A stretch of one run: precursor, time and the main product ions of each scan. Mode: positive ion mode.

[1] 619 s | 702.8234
|m/z|RA %|
|:-:|:-:|
|158.964|31|
|226.952|76|
|227.953|17|
|242.932|9|
|362.927|32|
|363.930|14|
|430.913|100|
|431.912|19|
|462.988|9|
|498.896|30|
|566.886|21|
|672.949|10|
|699.458|10|
|700.398|12|

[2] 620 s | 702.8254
|m/z|RA %|
|:-:|:-:|
|90.977|16|
|158.964|34|
|226.951|71|
|244.925|10|
|294.929|10|
|301.147|10|
|362.925|49|
|417.302|11|
|430.841|12|
|430.914|100|
|431.020|10|
|431.916|12|
|498.898|43|
|566.888|44|

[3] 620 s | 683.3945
|m/z|RA %|
|:-:|:-:|
|158.966|92|
|159.036|70|
|199.173|88|
|226.958|78|
|227.282|68|
|253.066|100|
|345.018|73|
|412.794|68|
|432.259|83|
|481.876|76|
|491.335|80|
|668.363|78|
|670.582|70|
|679.458|76|

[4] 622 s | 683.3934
|m/z|RA %|
|:-:|:-:|
|158.963|29|
|191.148|30|
|218.925|38|
|226.947|100|
|230.108|31|
|271.154|30|
|306.885|27|
|455.323|30|
|484.365|29|
|549.366|29|
|613.351|49|
|615.340|30|
|623.342|32|
|681.411|29|

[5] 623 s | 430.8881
|m/z|RA %|
|:-:|:-:|
|139.129|6|
|158.963|18|
|184.892|11|
|191.079|5|
|226.951|100|
|227.953|10|
|227.991|6|
|244.962|6|
|256.093|8|
|271.170|5|
|371.021|5|
|428.284|13|
|429.171|12|
|429.320|20|

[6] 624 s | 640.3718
|m/z|RA %|
|:-:|:-:|
|134.998|57|
|156.084|71|
|226.946|100|
|286.999|57|
|294.949|59|
|303.128|60|
|362.933|57|
|368.950|56|
|469.322|60|
|570.317|63|
|571.373|70|
|611.421|63|
|637.396|71|
|638.357|60|

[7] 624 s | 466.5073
|m/z|RA %|
|:-:|:-:|
|192.026|15|
|226.949|40|
|243.283|14|
|264.928|15|
|265.960|99|
|315.315|16|
|362.918|15|
|427.280|25|
|432.305|14|
|463.287|59|
|463.777|100|
|464.195|22|
|464.291|30|
|464.780|15|

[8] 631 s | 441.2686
|m/z|RA %|
|:-:|:-:|
|215.094|76|
|226.950|50|
|263.202|51|
|272.004|50|
|273.098|54|
|305.145|66|
|336.827|51|
|392.206|51|
|407.332|63|
|421.290|60|
|438.243|100|
|439.238|60|
|439.293|57|
|439.335|91|

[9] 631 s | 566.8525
|m/z|RA %|
|:-:|:-:|
|129.987|17|
|158.963|61|
|226.952|68|
|227.127|14|
|250.879|15|
|294.942|35|
|362.923|100|
|363.926|16|
|401.287|14|
|430.916|78|
|526.911|20|
|547.350|16|
|563.355|15|
|563.412|15|

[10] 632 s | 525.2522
|m/z|RA %|
|:-:|:-:|
|129.990|10|
|227.193|8|
|239.913|8|
|252.877|13|
|256.948|8|
|258.107|8|
|319.009|8|
|320.861|17|
|522.596|100|
|523.269|13|
|523.318|12|
|523.407|8|
|523.464|10|
|523.598|38|

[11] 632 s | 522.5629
|m/z|RA %|
|:-:|:-:|
|67.010|53|
|108.077|45|
|184.890|87|
|226.947|55|
|253.869|42|
|321.873|62|
|355.229|48|
|383.206|48|
|383.884|52|
|446.804|43|
|456.315|51|
|520.286|58|
|520.323|100|
|520.645|59|

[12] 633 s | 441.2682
|m/z|RA %|
|:-:|:-:|
|101.041|47|
|171.092|53|
|183.097|37|
|218.108|42|
|226.945|34|
|260.903|40|
|303.913|34|
|306.906|38|
|317.090|34|
|395.235|39|
|438.236|100|
|438.292|42|
|439.236|73|
|439.338|64|

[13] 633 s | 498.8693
|m/z|RA %|
|:-:|:-:|
|158.964|35|
|162.946|12|
|184.888|18|
|226.951|100|
|227.956|14|
|230.937|9|
|265.969|11|
|294.937|13|
|320.872|9|
|362.923|13|
|388.850|14|
|430.912|16|
|441.295|10|
|496.340|9|

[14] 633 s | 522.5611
|m/z|RA %|
|:-:|:-:|
|122.096|66|
|171.065|64|
|184.890|100|
|363.286|56|
|381.323|67|
|388.856|71|
|405.856|64|
|419.246|63|
|435.196|64|
|456.851|81|
|485.788|60|
|490.818|56|
|504.312|56|
|520.583|55|

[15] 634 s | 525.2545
|m/z|RA %|
|:-:|:-:|
|184.892|25|
|185.889|18|
|243.120|10|
|268.263|9|
|284.316|12|
|320.867|17|
|389.861|9|
|407.228|10|
|455.244|10|
|455.320|11|
|489.342|12|
|518.817|9|
|522.600|100|
|523.600|51|

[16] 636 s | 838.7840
|m/z|RA %|
|:-:|:-:|
|158.964|10|
|184.889|9|
|226.952|100|
|252.868|8|
|362.921|18|
|430.911|36|
|441.294|11|
|498.906|14|
|532.820|9|
|566.883|10|
|634.869|20|
|702.858|20|
|770.937|11|
|771.484|20|

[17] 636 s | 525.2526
|m/z|RA %|
|:-:|:-:|
|184.889|24|
|185.892|13|
|270.314|13|
|290.978|13|
|320.868|15|
|333.119|17|
|353.357|12|
|384.087|12|
|388.846|26|
|406.229|14|
|447.187|13|
|455.282|14|
|522.593|100|
|523.597|45|

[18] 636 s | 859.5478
|m/z|RA %|
|:-:|:-:|
|158.968|7|
|190.118|4|
|226.951|13|
|265.965|5|
|300.968|6|
|315.156|6|
|318.881|7|
|320.865|9|
|364.934|4|
|439.273|5|
|441.296|100|
|442.299|36|
|809.502|4|
|859.535|22|

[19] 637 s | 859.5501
|m/z|RA %|
|:-:|:-:|
|226.954|9|
|315.153|7|
|430.911|4|
|441.297|100|
|442.301|25|
|443.308|8|

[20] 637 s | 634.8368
|m/z|RA %|
|:-:|:-:|
|158.965|53|
|179.150|10|
|201.116|10|
|225.129|11|
|226.952|100|
|227.959|10|
|228.958|10|
|288.919|10|
|311.305|11|
|362.928|56|
|430.914|64|
|498.909|21|
|499.141|14|
|546.760|12|

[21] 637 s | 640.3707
|m/z|RA %|
|:-:|:-:|
|126.065|56|
|165.015|73|
|197.971|48|
|226.950|77|
|242.929|45|
|254.003|46|
|283.266|78|
|284.268|51|
|294.941|51|
|303.840|45|
|306.904|100|
|311.193|51|
|464.324|48|
|623.539|52|

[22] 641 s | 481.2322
|m/z|RA %|
|:-:|:-:|
|172.143|5|
|209.035|4|
|210.115|5|
|226.950|11|
|227.959|5|
|232.130|5|
|270.310|5|
|315.153|5|
|342.217|5|
|413.974|5|
|441.299|100|
|442.300|21|
|478.286|5|
|479.265|8|

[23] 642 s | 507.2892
|m/z|RA %|
|:-:|:-:|
|151.093|17|
|185.781|19|
|228.229|16|
|247.101|17|
|254.158|19|
|372.972|17|
|437.231|46|
|441.298|100|
|442.297|34|
|442.871|21|
|443.408|18|
|505.199|24|
|505.324|18|
|505.429|18|

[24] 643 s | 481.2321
|m/z|RA %|
|:-:|:-:|
|199.174|5|
|226.947|5|
|311.192|5|
|345.926|5|
|375.127|6|
|389.024|5|
|397.159|7|
|400.247|6|
|441.297|100|
|441.469|5|
|442.299|28|
|443.299|6|
|460.306|9|
|479.248|8|

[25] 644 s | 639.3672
|m/z|RA %|
|:-:|:-:|
|158.968|43|
|158.987|40|
|216.093|39|
|226.951|43|
|243.123|41|
|283.260|98|
|311.299|39|
|322.999|45|
|364.945|39|
|367.813|42|
|406.959|39|
|437.153|100|
|437.243|40|
|569.322|62|

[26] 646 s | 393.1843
|m/z|RA %|
|:-:|:-:|
|158.965|100|
|168.042|52|
|183.210|57|
|226.953|76|
|227.199|52|
|325.159|67|
|328.234|61|
|331.719|77|
|334.763|48|
|377.300|44|
|384.434|56|
|391.160|48|
|391.193|93|
|391.229|44|

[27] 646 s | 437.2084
|m/z|RA %|
|:-:|:-:|
|123.120|63|
|127.044|61|
|184.889|72|
|234.129|69|
|252.877|61|
|301.106|49|
|315.168|64|
|320.866|100|
|339.172|64|
|371.018|57|
|434.202|52|
|434.274|64|
|435.142|51|
|435.216|64|

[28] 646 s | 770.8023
|m/z|RA %|
|:-:|:-:|
|226.952|100|
|320.871|8|
|332.992|9|
|356.250|9|
|362.926|36|
|395.108|11|
|401.934|9|
|430.914|28|
|430.955|12|
|441.303|9|
|498.901|11|
|634.879|26|
|677.721|9|
|702.864|22|

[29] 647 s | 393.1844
|m/z|RA %|
|:-:|:-:|
|122.100|51|
|158.968|100|
|165.012|41|
|167.036|43|
|189.085|52|
|226.945|46|
|233.186|54|
|257.066|39|
|287.122|43|
|308.862|45|
|336.152|40|
|353.050|43|
|390.175|60|
|391.328|51|

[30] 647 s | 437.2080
|m/z|RA %|
|:-:|:-:|
|184.890|100|
|185.887|42|
|252.110|46|
|298.336|37|
|301.009|54|
|303.899|54|
|321.873|78|
|324.983|57|
|329.068|42|
|340.794|42|
|371.166|71|
|417.256|39|
|434.285|62|
|434.744|49|

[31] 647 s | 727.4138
|m/z|RA %|
|:-:|:-:|
|129.987|34|
|148.963|34|
|158.966|44|
|189.047|33|
|226.953|100|
|306.141|35|
|318.860|32|
|430.906|30|
|441.303|30|
|457.838|32|
|592.809|36|
|681.883|39|
|724.649|31|
|725.473|32|

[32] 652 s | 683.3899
|m/z|RA %|
|:-:|:-:|
|226.950|100|
|265.143|49|
|270.975|44|
|271.152|40|
|280.268|39|
|310.873|40|
|329.248|42|
|352.344|53|
|371.041|42|
|615.885|41|
|647.405|43|
|662.505|41|
|663.459|46|
|679.489|53|

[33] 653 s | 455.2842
|m/z|RA %|
|:-:|:-:|
|175.018|61|
|220.935|33|
|235.126|34|
|253.879|38|
|259.080|33|
|302.049|34|
|315.156|43|
|320.873|41|
|320.935|37|
|329.107|40|
|362.933|39|
|436.816|34|
|453.209|100|
|453.295|66|

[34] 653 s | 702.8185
|m/z|RA %|
|:-:|:-:|
|158.965|51|
|191.184|11|
|226.277|9|
|226.950|100|
|283.194|9|
|353.080|9|
|362.921|12|
|430.915|79|
|431.918|10|
|436.875|9|
|498.898|20|
|566.875|12|
|634.884|11|
|700.507|10|

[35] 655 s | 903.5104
|m/z|RA %|
|:-:|:-:|
|122.098|11|
|147.067|11|
|150.033|12|
|158.964|19|
|226.949|100|
|265.963|13|
|334.107|11|
|334.944|12|
|362.926|17|
|430.916|15|
|515.888|13|
|634.869|29|
|702.858|17|
|770.850|13|

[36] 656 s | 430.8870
|m/z|RA %|
|:-:|:-:|
|148.978|7|
|149.024|16|
|158.962|17|
|223.828|6|
|226.950|100|
|226.986|6|
|227.950|6|
|247.994|7|
|294.942|6|
|311.291|10|
|320.866|6|
|364.056|6|
|428.292|8|
|429.318|19|

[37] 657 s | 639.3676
|m/z|RA %|
|:-:|:-:|
|107.965|56|
|122.095|48|
|184.892|53|
|185.108|48|
|283.263|77|
|310.322|64|
|362.921|95|
|420.800|55|
|468.216|60|
|565.274|46|
|569.306|61|
|606.425|60|
|637.368|60|
|637.407|100|

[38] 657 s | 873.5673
|m/z|RA %|
|:-:|:-:|
|158.964|11|
|226.951|50|
|265.961|18|
|283.277|10|
|362.925|12|
|430.907|12|
|441.298|39|
|442.301|19|
|443.300|13|
|455.313|100|
|456.312|23|
|566.880|19|
|634.868|11|
|702.861|10|

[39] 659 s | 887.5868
|m/z|RA %|
|:-:|:-:|
|226.950|27|
|265.961|11|
|345.027|13|
|362.920|19|
|415.773|13|
|430.904|16|
|454.494|15|
|455.312|100|
|455.494|10|
|456.317|44|
|457.321|11|
|681.830|11|
|885.509|12|
|885.696|22|

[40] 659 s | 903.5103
|m/z|RA %|
|:-:|:-:|
|226.950|100|
|264.269|9|
|265.973|9|
|362.925|34|
|417.894|10|
|430.910|13|
|498.910|11|
|566.888|12|
|631.824|11|
|634.874|15|
|690.671|10|
|702.871|15|
|733.336|11|
|770.849|28|

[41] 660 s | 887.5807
|m/z|RA %|
|:-:|:-:|
|158.964|10|
|226.951|14|
|325.069|6|
|383.191|6|
|430.916|9|
|442.294|9|
|455.311|100|
|456.318|32|
|458.316|6|
|471.292|7|
|605.887|6|
|702.853|7|
|885.546|7|
|885.685|7|

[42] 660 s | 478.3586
|m/z|RA %|
|:-:|:-:|
|141.165|21|
|149.021|31|
|150.026|21|
|205.015|21|
|209.038|21|
|215.048|23|
|228.254|21|
|297.086|20|
|337.153|20|
|345.890|25|
|441.257|24|
|441.293|100|
|442.290|22|
|459.393|20|

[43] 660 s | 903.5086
|m/z|RA %|
|:-:|:-:|
|226.950|100|
|257.073|12|
|265.962|17|
|283.253|15|
|333.000|13|
|362.923|22|
|399.153|11|
|430.909|22|
|507.978|11|
|566.877|13|
|634.879|19|
|702.865|17|
|746.577|11|
|770.844|21|

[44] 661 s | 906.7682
|m/z|RA %|
|:-:|:-:|
|158.962|23|
|165.015|15|
|226.952|100|
|283.274|12|
|362.929|17|
|430.912|24|
|498.909|14|
|566.897|12|
|566.961|13|
|634.883|42|
|702.857|27|
|770.860|12|
|838.849|16|
|903.565|22|

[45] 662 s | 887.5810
|m/z|RA %|
|:-:|:-:|
|158.964|14|
|226.949|36|
|265.961|11|
|320.857|8|
|362.932|10|
|373.792|7|
|388.868|7|
|430.903|7|
|454.837|7|
|455.264|8|
|455.312|100|
|456.314|28|
|540.895|7|
|674.546|6|

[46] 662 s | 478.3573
|m/z|RA %|
|:-:|:-:|
|141.163|12|
|149.020|11|
|210.119|16|
|289.179|14|
|290.176|15|
|293.169|11|
|361.117|12|
|434.341|17|
|436.959|18|
|441.295|100|
|456.851|14|
|459.276|18|
|476.307|17|
|476.795|15|

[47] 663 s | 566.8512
|m/z|RA %|
|:-:|:-:|
|90.989|18|
|158.964|62|
|226.953|100|
|231.025|16|
|294.938|55|
|350.372|20|
|362.929|94|
|363.926|18|
|389.783|16|
|430.913|70|
|464.521|21|
|564.608|17|
|565.257|16|
|565.343|17|

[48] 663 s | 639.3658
|m/z|RA %|
|:-:|:-:|
|117.089|73|
|161.021|43|
|207.107|38|
|226.956|71|
|264.163|44|
|266.974|38|
|283.260|100|
|287.143|40|
|349.203|38|
|505.963|48|
|519.430|38|
|569.319|79|
|636.898|46|
|637.395|44|

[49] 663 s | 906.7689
|m/z|RA %|
|:-:|:-:|
|158.966|22|
|226.950|100|
|265.955|12|
|296.909|11|
|325.070|12|
|341.019|14|
|362.924|34|
|430.913|20|
|469.931|12|
|566.897|19|
|634.868|11|
|702.861|26|
|903.566|36|
|904.558|13|

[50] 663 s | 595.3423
|m/z|RA %|
|:-:|:-:|
|158.964|37|
|173.076|28|
|184.890|27|
|226.950|68|
|253.877|34|
|282.319|31|
|320.865|27|
|321.869|23|
|362.921|34|
|393.205|25|
|506.294|26|
|525.291|100|
|526.292|23|
|592.357|22|

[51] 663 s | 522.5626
|m/z|RA %|
|:-:|:-:|
|184.888|53|
|185.898|24|
|215.054|23|
|252.875|37|
|282.321|25|
|294.309|22|
|320.867|46|
|388.852|46|
|455.312|100|
|456.313|37|
|485.793|33|
|503.308|24|
|514.986|22|
|519.356|23|

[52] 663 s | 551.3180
|m/z|RA %|
|:-:|:-:|
|111.039|52|
|186.082|52|
|281.940|56|
|282.321|59|
|349.188|77|
|383.199|56|
|440.205|56|
|481.264|95|
|508.796|57|
|527.996|55|
|547.939|54|
|548.328|57|
|549.441|55|
|549.582|100|

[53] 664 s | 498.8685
|m/z|RA %|
|:-:|:-:|
|158.965|43|
|226.951|100|
|227.950|13|
|228.958|9|
|294.933|28|
|297.002|10|
|362.929|24|
|430.923|14|
|438.241|9|
|455.312|51|
|456.316|32|
|496.251|11|
|496.280|14|
|497.244|20|

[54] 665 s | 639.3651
|m/z|RA %|
|:-:|:-:|
|199.098|42|
|214.133|45|
|226.952|93|
|232.986|46|
|265.962|58|
|283.259|72|
|342.935|51|
|362.936|70|
|430.903|71|
|432.921|60|
|469.931|47|
|569.313|100|
|575.145|47|
|637.394|50|

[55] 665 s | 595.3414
|m/z|RA %|
|:-:|:-:|
|109.099|40|
|155.067|62|
|184.892|81|
|226.948|70|
|240.966|40|
|252.878|75|
|253.873|47|
|294.947|72|
|310.000|50|
|321.867|42|
|362.927|47|
|430.917|40|
|457.830|52|
|525.290|100|

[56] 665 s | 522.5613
|m/z|RA %|
|:-:|:-:|
|108.076|35|
|184.888|27|
|252.878|57|
|254.282|27|
|270.282|29|
|389.249|33|
|455.314|100|
|456.312|38|
|462.371|29|
|504.308|30|
|519.351|29|
|520.353|30|
|520.530|53|
|521.046|27|

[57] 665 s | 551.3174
|m/z|RA %|
|:-:|:-:|
|122.094|47|
|128.087|31|
|136.116|31|
|149.041|33|
|158.957|33|
|232.124|31|
|283.318|36|
|474.395|33|
|481.267|100|
|504.245|32|
|508.545|56|
|548.374|47|
|548.568|47|
|549.380|40|

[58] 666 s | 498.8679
|m/z|RA %|
|:-:|:-:|
|73.101|10|
|90.978|10|
|158.965|20|
|175.018|13|
|184.892|15|
|226.950|100|
|227.950|14|
|362.926|32|
|430.908|10|
|441.297|12|
|455.312|69|
|456.312|43|
|457.317|13|
|495.565|18|

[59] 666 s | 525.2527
|m/z|RA %|
|:-:|:-:|
|184.888|15|
|185.888|20|
|254.292|10|
|270.277|11|
|289.691|14|
|321.869|16|
|388.850|14|
|389.852|17|
|455.312|89|
|456.321|16|
|492.301|13|
|522.271|11|
|522.593|100|
|523.601|58|

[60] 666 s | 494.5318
|m/z|RA %|
|:-:|:-:|
|158.967|10|
|226.951|49|
|242.277|11|
|284.287|11|
|340.688|13|
|357.153|11|
|362.928|17|
|427.249|10|
|453.786|12|
|455.312|100|
|456.313|34|
|492.308|17|
|492.672|12|
|492.787|15|

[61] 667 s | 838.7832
|m/z|RA %|
|:-:|:-:|
|158.966|18|
|184.894|10|
|226.951|100|
|294.938|11|
|362.920|20|
|430.911|23|
|566.815|10|
|566.889|25|
|634.874|13|
|702.870|12|
|704.620|14|
|705.629|10|
|767.786|9|
|770.859|11|

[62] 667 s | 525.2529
|m/z|RA %|
|:-:|:-:|
|184.899|10|
|212.157|10|
|253.842|11|
|270.278|11|
|327.208|10|
|388.851|12|
|455.307|45|
|456.321|12|
|456.837|10|
|496.332|10|
|522.309|11|
|522.594|100|
|523.310|14|
|523.596|66|

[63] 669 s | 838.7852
|m/z|RA %|
|:-:|:-:|
|158.962|20|
|226.951|100|
|265.964|16|
|294.941|8|
|362.923|22|
|430.915|14|
|480.544|9|
|498.898|13|
|566.887|26|
|634.875|9|
|702.871|18|
|737.462|8|
|770.856|9|
|771.479|9|

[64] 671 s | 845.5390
|m/z|RA %|
|:-:|:-:|
|132.984|33|
|158.965|92|
|226.952|100|
|227.209|34|
|265.961|55|
|369.059|34|
|417.379|32|
|431.936|33|
|480.871|35|
|841.666|46|
|842.576|34|
|842.670|89|
|843.499|48|
|843.622|35|

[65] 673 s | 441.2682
|m/z|RA %|
|:-:|:-:|
|158.967|32|
|201.080|34|
|226.951|63|
|243.046|38|
|243.133|37|
|275.104|38|
|373.238|32|
|399.236|41|
|438.199|40|
|438.239|100|
|438.507|34|
|439.236|70|
|439.341|41|
|439.475|55|

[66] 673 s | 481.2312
|m/z|RA %|
|:-:|:-:|
|155.149|15|
|158.962|15|
|209.041|14|
|226.948|12|
|246.118|13|
|280.151|12|
|290.175|13|
|312.898|13|
|397.184|12|
|430.370|12|
|441.295|100|
|442.301|16|
|443.302|22|
|479.297|13|

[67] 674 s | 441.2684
|m/z|RA %|
|:-:|:-:|
|129.983|34|
|217.110|31|
|232.121|38|
|239.907|37|
|264.127|37|
|303.154|36|
|308.971|30|
|371.162|31|
|371.947|29|
|374.153|34|
|399.241|33|
|438.239|100|
|438.465|52|
|439.335|54|

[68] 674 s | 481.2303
|m/z|RA %|
|:-:|:-:|
|129.048|16|
|155.062|16|
|260.954|17|
|275.161|17|
|278.103|15|
|278.200|20|
|294.817|18|
|411.242|24|
|439.041|16|
|441.299|100|
|442.302|23|
|476.410|16|
|477.164|16|
|479.241|24|

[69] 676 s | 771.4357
|m/z|RA %|
|:-:|:-:|
|158.965|25|
|226.951|100|
|265.963|15|
|320.861|11|
|362.926|45|
|430.913|71|
|498.895|39|
|566.893|53|
|634.875|43|
|635.879|15|
|702.866|19|
|707.758|12|
|767.536|11|
|769.496|13|

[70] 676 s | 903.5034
|m/z|RA %|
|:-:|:-:|
|226.951|100|
|227.958|26|
|292.961|16|
|294.941|14|
|362.927|28|
|430.910|28|
|431.890|12|
|455.310|23|
|469.332|14|
|473.507|12|
|498.901|14|
|566.887|16|
|634.876|14|
|702.859|31|

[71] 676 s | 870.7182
|m/z|RA %|
|:-:|:-:|
|132.988|12|
|158.963|16|
|226.952|100|
|265.965|12|
|296.960|11|
|388.868|12|
|430.911|34|
|439.245|13|
|455.314|29|
|455.500|11|
|485.021|12|
|566.884|13|
|702.849|14|
|706.213|11|

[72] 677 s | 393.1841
|m/z|RA %|
|:-:|:-:|
|120.984|61|
|149.029|52|
|158.968|100|
|175.030|51|
|195.126|52|
|221.152|70|
|226.951|63|
|227.963|59|
|265.961|58|
|310.088|56|
|320.337|76|
|347.788|55|
|389.481|55|
|391.207|72|

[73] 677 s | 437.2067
|m/z|RA %|
|:-:|:-:|
|149.020|72|
|158.972|81|
|184.889|100|
|221.134|57|
|267.140|57|
|268.303|64|
|273.097|71|
|285.298|74|
|320.862|85|
|352.158|62|
|361.306|54|
|399.305|61|
|431.903|69|
|432.060|74|

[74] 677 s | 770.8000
|m/z|RA %|
|:-:|:-:|
|128.152|10|
|158.964|10|
|226.952|100|
|227.961|10|
|255.939|10|
|282.883|10|
|362.925|21|
|430.912|26|
|498.898|27|
|566.885|28|
|611.489|10|
|702.859|12|
|704.626|13|
|767.525|12|

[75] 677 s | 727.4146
|m/z|RA %|
|:-:|:-:|
|200.948|42|
|226.949|69|
|249.966|41|
|252.878|95|
|287.082|44|
|300.976|51|
|320.861|100|
|322.985|49|
|424.946|48|
|456.837|75|
|479.480|48|
|489.986|47|
|524.823|79|
|657.402|46|

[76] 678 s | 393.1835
|m/z|RA %|
|:-:|:-:|
|107.967|37|
|112.957|29|
|122.094|26|
|151.033|29|
|158.961|59|
|256.018|23|
|327.155|31|
|346.757|23|
|354.991|29|
|362.182|22|
|391.152|32|
|391.190|100|

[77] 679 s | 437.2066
|m/z|RA %|
|:-:|:-:|
|155.125|55|
|162.997|69|
|165.015|69|
|184.890|100|
|255.980|52|
|265.968|57|
|284.297|81|
|321.157|58|
|367.288|57|
|371.215|61|
|373.196|58|
|419.207|58|
|435.218|86|
|435.358|53|

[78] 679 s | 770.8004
|m/z|RA %|
|:-:|:-:|
|158.961|52|
|226.951|100|
|265.958|42|
|294.942|23|
|362.927|22|
|430.916|47|
|498.900|46|
|566.892|25|
|605.890|21|
|634.875|65|
|635.890|25|
|701.389|18|
|702.863|39|
|767.529|28|

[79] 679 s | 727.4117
|m/z|RA %|
|:-:|:-:|
|158.957|40|
|226.948|75|
|293.170|26|
|320.863|43|
|340.284|26|
|398.197|30|
|435.239|28|
|524.827|100|
|592.812|27|
|658.366|29|
|685.456|36|
|686.441|39|
|725.472|73|
|725.565|36|

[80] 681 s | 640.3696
|m/z|RA %|
|:-:|:-:|
|122.092|42|
|186.085|46|
|218.082|42|
|226.950|43|
|265.962|64|
|283.262|100|
|287.139|47|
|289.156|47|
|310.320|45|
|311.295|45|
|362.926|43|
|366.960|51|
|502.714|47|
|508.967|63|

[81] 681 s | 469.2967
|m/z|RA %|
|:-:|:-:|
|129.989|15|
|217.108|11|
|226.951|42|
|265.961|100|
|266.968|12|
|322.282|12|
|427.279|18|
|428.292|13|
|466.823|12|
|467.099|16|
|467.255|27|
|467.302|12|
|467.369|13|
|467.534|29|

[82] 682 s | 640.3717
|m/z|RA %|
|:-:|:-:|
|215.098|82|
|221.976|77|
|226.945|80|
|229.103|79|
|232.976|92|
|242.922|75|
|283.258|100|
|284.274|98|
|382.733|82|
|489.802|82|
|504.939|75|
|507.823|75|
|595.617|100|
|638.351|80|

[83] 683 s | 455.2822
|m/z|RA %|
|:-:|:-:|
|156.142|61|
|184.890|71|
|185.890|57|
|213.025|57|
|216.920|100|
|231.249|58|
|257.230|68|
|318.875|62|
|362.927|66|
|385.181|66|
|407.808|70|
|453.172|63|
|453.262|96|
|453.482|58|

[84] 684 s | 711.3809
|m/z|RA %|
|:-:|:-:|
|132.111|57|
|177.121|48|
|226.955|50|
|227.201|74|
|237.991|47|
|239.049|52|
|342.966|49|
|372.167|53|
|447.904|68|
|497.299|47|
|498.900|52|
|583.908|55|
|707.494|55|
|711.372|100|

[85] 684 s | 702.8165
|m/z|RA %|
|:-:|:-:|
|158.963|63|
|226.951|88|
|227.951|12|
|265.965|13|
|266.965|10|
|294.939|14|
|362.927|28|
|430.912|100|
|431.913|20|
|432.926|11|
|498.899|35|
|566.893|17|
|634.376|10|
|634.870|13|

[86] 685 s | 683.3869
|m/z|RA %|
|:-:|:-:|
|158.971|54|
|226.949|100|
|227.047|40|
|243.938|43|
|265.965|64|
|378.919|40|
|379.919|69|
|420.900|54|
|448.908|42|
|521.079|41|
|544.935|43|
|613.346|59|
|663.435|45|
|681.425|61|

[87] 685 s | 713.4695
|m/z|RA %|
|:-:|:-:|
|216.917|22|
|226.948|66|
|243.938|43|
|252.870|22|
|265.961|23|
|298.905|23|
|362.922|33|
|431.916|28|
|485.237|25|
|498.906|44|
|617.375|24|
|690.392|23|
|710.789|24|
|711.427|100|

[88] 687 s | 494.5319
|m/z|RA %|
|:-:|:-:|
|156.979|49|
|158.962|100|
|226.953|57|
|242.290|60|
|271.314|78|
|324.260|54|
|335.373|56|
|411.175|57|
|436.486|80|
|437.505|62|
|455.309|63|
|461.291|54|
|478.519|52|
|492.296|81|

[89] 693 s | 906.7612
|m/z|RA %|
|:-:|:-:|
|158.964|29|
|186.240|10|
|226.951|100|
|243.942|10|
|294.935|20|
|310.910|11|
|362.929|30|
|430.909|28|
|566.886|25|
|634.877|21|
|702.871|20|
|770.856|15|
|903.561|27|
|904.557|22|

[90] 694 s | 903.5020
|m/z|RA %|
|:-:|:-:|
|158.965|11|
|226.951|100|
|265.961|9|
|295.961|7|
|362.926|20|
|430.912|9|
|455.315|11|
|503.252|11|
|565.247|8|
|566.884|10|
|634.873|10|
|702.859|14|
|770.850|11|
|771.482|8|

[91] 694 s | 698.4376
|m/z|RA %|
|:-:|:-:|
|158.962|17|
|226.952|100|
|294.177|11|
|294.936|12|
|311.293|19|
|312.006|9|
|312.297|10|
|362.927|15|
|430.913|63|
|498.905|24|
|505.540|9|
|566.883|21|
|634.872|10|
|696.683|13|

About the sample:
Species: Cyanobacteria
Mass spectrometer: maXis
Preparation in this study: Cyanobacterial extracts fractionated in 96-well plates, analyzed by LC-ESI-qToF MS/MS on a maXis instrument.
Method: LC-ESI-qToF MS/MS, maXis
Dataset: Cyanobacteria
